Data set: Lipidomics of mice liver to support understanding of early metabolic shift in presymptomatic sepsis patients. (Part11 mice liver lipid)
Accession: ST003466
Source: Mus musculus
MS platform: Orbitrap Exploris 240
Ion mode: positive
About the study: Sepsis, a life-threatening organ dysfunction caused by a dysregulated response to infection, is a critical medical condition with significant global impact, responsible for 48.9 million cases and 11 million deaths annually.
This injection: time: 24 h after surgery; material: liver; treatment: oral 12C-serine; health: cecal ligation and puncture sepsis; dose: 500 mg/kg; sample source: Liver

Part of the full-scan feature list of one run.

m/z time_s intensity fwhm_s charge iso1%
534.295 80 2.2e5 3 - -
594.376 81 3.1e5 6 1 26
650.439 81 3.1e5 4 1 42
674.439 81 2.8e5 5 1 34
357.240 81 1.4e5 3 - -
556.442 81 3.6e5 5 1 25
449.079 83 2.0e5 3 - -
426.358 83 7.3e5 4 1 31
476.275 83 5.4e5 4 1 21
270.316 83 4.3e5 5 - -
512.416 83 2.7e5 6 - -
219.174 83 2.0e5 4 - -
528.392 84 6.3e5 3 - -
436.282 84 4.7e5 3 - -
552.196 84 3.7e5 4 - -
538.245 84 3.0e5 3 - -
548.371 84 2.8e5 3 - -
342.337 84 2.5e5 3 - -
226.042 84 2.3e5 3 - -
560.228 84 2.0e5 5 - -
226.159 84 1.6e5 18 - -
551.381 84 1.5e5 4 - -
372.347 84 1.5e5 4 - -
283.030 84 1.4e5 5 - -
202.078 85 1.5e6 5 1 15
225.043 85 1.3e6 3 - -
225.061 85 1.1e6 3 - -
300.061 85 1.0e6 3 - -
494.173 85 9.2e5 4 1 43
429.089 85 9.0e5 3 1 35
467.125 85 8.9e5 3 1 29
301.058 85 6.9e5 3 - -
227.022 85 4.0e5 3 - -
248.059 85 3.6e5 3 - -
449.115 85 3.0e5 3 - -
203.086 85 2.7e5 5 - -
227.040 85 2.3e5 3 - -
207.033 85 2.1e5 4 - -
702.214 85 1.6e5 9 - -
241.074 85 1.5e5 3 - -
576.332 85 8.2e5 4 1 40
256.300 85 7.7e5 4 - -
560.387 85 6.1e5 3 1 40
468.389 85 3.3e5 5 1 45
257.303 85 2.3e5 2 - -
565.354 85 2.0e5 5 - -
590.349 85 2.0e5 4 - -
462.147 85 1.9e5 5 - -
375.096 85 1.9e5 3 - -
444.369 85 1.7e5 4 - -
242.121 85 1.5e5 71 - -
514.395 85 1.5e5 24 - -
227.175 85 1.4e5 21 - -
357.300 86 2.7e5 4 - -
620.392 86 1.8e5 7 1 64
632.395 86 1.7e5 5 - -
722.462 86 1.4e5 3 - -
462.379 87 4.2e5 3 1 29
399.311 87 3.4e5 5 - -
438.379 87 3.0e5 17 - -
439.303 87 2.6e5 3 - -
636.423 87 2.2e5 4 1 29
417.321 87 1.7e5 2 - -
476.394 87 1.3e5 3 - -
424.363 87 2.5e5 5 1 22
487.353 88 3.9e5 3 1 24
526.314 88 3.5e5 4 1 28
502.291 89 2.3e5 4 1 26
368.352 89 5.8e5 3 1 23
387.205 90 2.2e5 3 1 18
380.337 90 1.5e5 4 1 17
324.290 90 1.4e5 3 - -
363.311 90 1.3e5 5 - -
523.098 91 3.0e5 3 1 45
540.124 91 2.2e5 3 1 56
548.371 91 2.2e5 5 1 32
412.379 93 3.4e5 3 1 24
319.284 93 1.7e5 4 - -
654.332 93 9.6e5 3 1 37
682.364 93 4.9e5 3 1 31
710.395 93 4.6e5 3 1 43
637.306 93 3.0e5 3 1 34
355.070 93 2.5e5 4 - -
510.356 95 3.9e5 4 1 27
259.206 98 2.8e5 4 1 25
504.390 99 2.8e5 4 1 30
219.174 99 2.8e5 10 - -
532.421 99 2.4e5 4 1 34
441.321 99 2.4e5 4 1 25
481.314 99 2.0e5 4 1 28
381.300 99 1.8e5 4 1 20
476.358 99 1.6e5 4 1 39
468.309 100 1.5e5 4 - -
650.440 103 8.6e5 7 1 36
462.313 104 2.6e5 3 1 32
464.410 108 2.9e5 4 1 36
563.266 108 1.4e5 4 1 37
382.368 108 9.6e5 3 1 28
358.368 108 4.9e5 3 1 22
300.290 110 3.1e5 3 1 20
428.374 111 1.7e5 5 1 28
523.097 112 1.9e5 3 1 41
369.384 113 1.3e5 4 1 27
546.353 114 3.0e5 4 1 26
427.303 114 2.8e5 4 1 30
387.311 114 2.2e5 3 1 23
608.324 114 1.5e5 5 1 33
454.389 115 2.8e5 5 1 25
584.473 116 1.6e5 5 1 33
286.229 118 1.5e6 4 1 22
255.211 118 8.8e5 4 - -
288.922 118 1.6e5 72 - -
523.097 118 1.6e5 2 - -
269.226 118 7.5e5 3 - -
299.062 119 8.7e5 5 1 24
579.102 119 3.5e5 4 - -
588.259 119 3.1e5 3 - -
528.411 119 1.9e5 6 - -
560.132 120 1.4e6 3 - -
445.120 120 1.3e6 4 1 35
375.095 120 1.1e6 4 - -
561.130 120 9.0e5 3 1 33
225.043 120 8.7e5 5 - -
315.093 120 7.3e5 5 1 20
550.387 120 5.6e5 6 - -
581.188 120 4.6e5 4 - -
464.314 120 4.3e5 5 - -
626.214 120 4.1e5 4 - -
224.063 120 4.0e5 5 - -
503.108 120 4.0e5 4 - -
227.451 120 3.2e5 5 - -
248.059 120 2.6e5 5 - -
540.447 120 2.0e5 6 - -
388.254 120 1.6e5 35 - -
203.086 120 1.4e6 3 - -
568.191 120 1.3e6 3 1 50
297.082 120 1.2e6 5 1 23
281.053 120 6.8e5 4 - -
504.306 120 6.2e5 4 1 40
225.061 120 3.9e5 4 - -
566.276 120 3.7e5 5 - -
350.892 120 2.8e5 81 - -
227.022 120 2.4e5 5 - -
526.289 120 2.3e5 5 - -
587.367 120 1.9e5 5 - -
892.542 120 1.9e5 5 - -
354.285 120 1.4e5 5 - -
574.431 122 1.4e6 4 1 43
546.400 122 1.1e6 5 1 40
523.324 122 8.1e5 3 1 33
539.298 122 3.9e5 3 - -
435.182 122 1.8e5 3 - -
501.342 122 1.6e5 3 - -
367.194 122 1.5e5 3 - -
496.421 123 2.1e5 3 - -
270.315 123 1.7e5 3 - -
285.221 123 1.7e5 5 - -
508.340 124 1.8e5 5 - -
288.922 126 1.4e5 7 - -
713.611 127 7.8e5 6 - -
678.471 128 1.9e5 5 1 36
483.226 129 1.2e6 5 1 22
499.189 129 6.8e5 6 1 25
401.247 129 4.3e5 6 1 30
819.458 129 3.0e5 5 1 46
875.471 129 2.9e5 5 1 61
236.168 129 2.4e5 6 - -
704.585 129 2.2e5 4 - -
331.248 129 1.9e5 5 - -
865.443 129 1.7e5 4 1 71
432.227 129 1.6e5 5 - -
515.162 129 1.6e5 5 - -
370.243 129 1.5e5 4 - -
685.520 129 1.2e6 4 1 28
713.511 129 1.2e6 3 1 42
313.274 129 1.1e6 5 1 18
735.485 129 8.4e5 4 1 37
331.284 129 7.7e5 5 1 30
797.475 129 7.6e5 4 1 46
515.396 129 6.2e5 3 2 58
683.543 129 5.3e5 4 1 55
371.240 129 4.9e5 6 1 19
706.507 129 4.6e5 5 - -
769.471 129 4.6e5 4 1 53
399.259 129 4.5e5 5 1 30
729.536 129 4.2e5 4 1 54
712.590 129 3.8e5 4 - -
714.473 129 3.7e5 4 1 39
791.453 129 3.5e5 5 1 42
762.504 129 3.3e5 4 1 34
712.515 129 2.9e5 3 - -
651.538 129 2.7e5 4 1 38
669.548 129 2.3e5 4 1 33
729.486 129 2.1e5 3 1 63
700.457 129 1.9e5 4 1 41
801.434 129 1.8e5 4 - -
813.499 129 1.7e5 4 - -
496.340 129 1.6e5 4 - -
654.332 129 1.5e5 5 - -
658.408 129 1.4e5 3 - -
408.368 129 1.4e5 8 - -
798.426 129 1.3e5 5 1 67
690.472 130 8.5e5 5 1 37
369.240 130 3.0e5 5 - -
567.177 130 3.0e5 6 1 29
437.219 130 2.4e5 5 - -
815.477 130 2.3e5 4 1 58
545.195 130 2.3e5 5 1 38
350.254 130 1.6e5 16 - -
475.193 130 1.4e5 5 - -
538.387 130 1.3e5 4 - -
473.196 131 2.4e5 7 - -
551.212 131 1.9e5 6 - -
505.206 131 1.6e5 6 - -
438.379 131 1.6e5 51 - -
424.363 131 1.5e5 14 1 27
629.147 131 1.5e5 7 - -
728.622 131 5.4e5 6 1 52
741.640 131 3.9e5 7 - -
467.199 131 2.0e5 7 1 23
727.599 131 1.4e5 6 - -
431.384 133 3.0e5 4 1 38
228.196 133 2.3e5 4 - -
408.308 133 1.6e5 5 - -
445.400 133 1.5e5 3 - -
355.070 133 4.6e5 4 1 31
459.416 133 2.2e5 4 - -
476.217 133 2.0e5 3 1 36
484.417 134 1.7e5 3 - -
219.174 135 1.9e5 3 - -
540.124 136 2.2e5 5 1 47
523.097 136 1.8e5 5 1 43
538.387 137 1.4e5 5 1 28
725.278 139 2.6e5 3 1 55
424.415 141 4.6e5 4 1 33
517.140 142 1.4e5 4 1 21
466.426 143 2.5e5 4 1 39
371.241 143 1.5e5 5 1 21
643.414 143 1.7e5 14 1 37
429.089 145 3.5e5 4 1 40
582.208 145 3.3e5 4 1 56
431.384 145 2.3e5 5 1 26
459.416 145 1.8e5 4 1 31
447.100 145 1.8e5 4 1 34
228.196 145 1.6e5 5 1 16
484.436 147 3.2e5 4 1 30
678.471 148 1.4e5 10 1 46
405.245 150 2.8e5 4 - -
406.251 150 1.5e5 4 1 28
421.195 151 2.4e5 4 1 26
547.403 154 2.8e5 4 1 35
519.371 154 1.7e5 3 1 25
469.081 155 3.3e5 4 1 41
447.100 155 2.8e5 4 1 40
429.089 155 1.9e5 4 1 38
474.313 155 1.9e5 4 1 31
464.126 155 1.7e5 4 1 46
410.399 158 5.2e5 4 1 27
627.419 158 1.9e5 5 1 39
328.321 160 1.7e5 4 1 21
530.376 163 2.4e5 3 1 30
457.287 163 1.7e5 4 1 28
421.195 167 1.8e5 4 1 27
552.403 167 1.3e5 5 1 31
455.334 167 1.9e5 5 1 23
415.342 167 1.7e5 4 1 21
343.263 169 1.9e5 4 1 26
295.300 171 1.5e5 3 - -
655.206 173 4.6e5 5 - -
288.922 173 3.0e5 42 - -
225.043 174 8.1e5 5 - -
390.112 174 4.6e5 5 - -
227.448 174 3.7e5 5 - -
225.060 175 1.3e6 4 - -
389.112 175 1.1e6 5 - -
241.074 175 1.0e6 4 - -
643.211 175 7.8e5 4 1 49
685.258 175 6.2e5 5 1 64
299.062 175 5.9e5 5 - -
214.918 175 4.7e5 13 - -
297.083 175 4.3e5 5 - -
672.205 175 4.2e5 5 - -
268.978 175 3.4e5 4 - -
642.210 175 1.0e6 5 - -
684.258 175 8.2e5 5 - -
282.905 176 3.6e5 55 - -
232.928 177 1.8e5 10 - -
312.362 178 3.4e5 5 - -
747.592 180 5.3e5 3 1 45
443.268 180 4.6e5 4 1 25
770.668 180 2.3e5 3 - -
763.566 180 1.9e5 3 - -
515.329 180 6.4e5 3 1 37
588.418 181 7.5e5 4 1 40
560.387 181 3.5e5 3 1 31
371.240 181 3.2e5 5 1 20
319.263 186 3.2e5 4 1 20
579.244 186 2.6e5 7 - -
848.517 187 2.6e5 7 - -
370.368 187 1.7e5 5 - -
518.369 187 1.7e5 7 - -
453.254 187 1.4e5 5 - -
284.295 187 1.3e5 3 - -
741.582 188 1.4e6 3 1 47
511.257 188 1.3e6 5 1 30
746.595 188 1.3e6 5 - -
853.538 188 7.3e5 5 1 48
371.240 188 6.8e5 5 1 23
557.443 188 5.6e5 3 2 98
785.598 188 4.8e5 3 1 73
427.290 188 4.6e5 5 1 43
527.220 188 4.0e5 5 1 25
818.566 188 3.9e5 3 1 55
825.534 188 3.8e5 3 1 60
770.535 188 3.6e5 3 1 41
768.578 188 3.6e5 3 - -
785.547 188 3.5e5 3 1 33
875.521 188 2.9e5 5 1 75
762.569 188 2.6e5 5 - -
931.534 188 2.4e5 5 1 67
790.556 188 2.3e5 5 - -
331.248 188 2.3e5 5 - -
760.647 188 1.9e5 3 - -
804.489 188 1.9e5 31 - -
838.560 188 1.9e5 4 - -
788.543 188 1.8e5 4 - -
350.254 188 1.7e5 23 1 25
869.562 188 1.7e5 5 1 71
859.538 188 1.5e5 5 1 64
1006.719 188 1.5e5 7 - -
805.569 188 1.5e5 4 - -
707.601 188 1.5e5 3 1 71
702.536 188 1.3e5 14 - -
769.574 188 1.5e6 3 1 48
341.305 188 1.3e6 4 1 29
202.078 188 9.7e5 5 1 15
791.548 188 9.2e5 3 1 48
397.272 188 8.2e5 5 1 21
780.517 188 3.7e5 3 1 48
768.652 188 3.3e5 4 - -
718.501 188 3.1e5 5 1 35
465.250 188 2.4e5 5 - -
376.342 188 2.3e5 4 - -
503.328 188 2.2e5 3 - -
654.332 188 2.1e5 5 1 44
871.540 188 2.0e5 5 1 60
484.384 188 1.7e5 39 - -
614.484 188 1.6e5 45 - -
857.496 188 1.5e5 3 - -
854.489 188 1.4e5 4 1 51
1127.882 188 1.4e5 3 - -
658.511 188 1.4e5 29 - -
460.258 188 1.3e5 5 - -
429.279 189 4.3e5 5 1 32
847.516 189 3.2e5 5 - -
482.405 189 2.4e5 45 - -
725.610 189 1.8e5 4 - -
849.516 189 1.8e5 6 - -
1007.722 189 1.6e5 5 - -
769.672 190 5.4e5 5 - -
784.684 190 5.2e5 6 1 50
236.168 190 2.9e5 6 - -
501.227 190 2.9e5 6 1 32
595.208 190 2.3e5 7 - -
495.230 190 1.9e5 7 - -
304.300 190 1.9e5 45 - -
540.447 190 1.5e5 41 - -
814.559 190 1.4e5 13 - -
426.343 190 1.4e5 25 - -
797.703 190 4.2e5 6 - -
336.326 190 1.4e5 4 - -
710.394 190 1.3e5 7 - -
614.143 191 7.7e5 4 1 60
716.401 191 2.1e5 4 1 50
772.464 192 2.3e5 4 1 56
550.236 193 5.2e5 3 1 42
429.089 193 2.8e5 4 1 31
379.282 193 1.9e5 4 - -
505.178 193 1.4e5 3 - -
449.115 193 1.4e5 3 - -
391.285 194 2.2e5 4 1 17
413.267 194 2.0e5 3 - -
464.374 194 1.6e5 4 1 42
436.343 194 1.3e5 4 - -
554.176 195 1.1e6 4 1 45
582.208 195 8.3e5 3 1 43
519.139 195 8.0e5 3 1 41
559.131 195 4.1e5 4 1 54
575.105 195 3.1e5 4 1 48
503.108 195 2.6e5 4 1 54
596.223 195 2.2e5 5 1 53
447.099 195 2.2e5 4 1 38
570.458 196 2.0e5 45 - -
524.130 196 1.4e5 3 - -
440.358 196 1.4e5 45 - -
656.226 196 3.1e5 5 1 63
521.117 196 2.2e5 3 - -
611.167 196 2.0e5 4 - -
568.192 196 1.8e5 3 1 38
612.167 196 1.4e5 3 - -
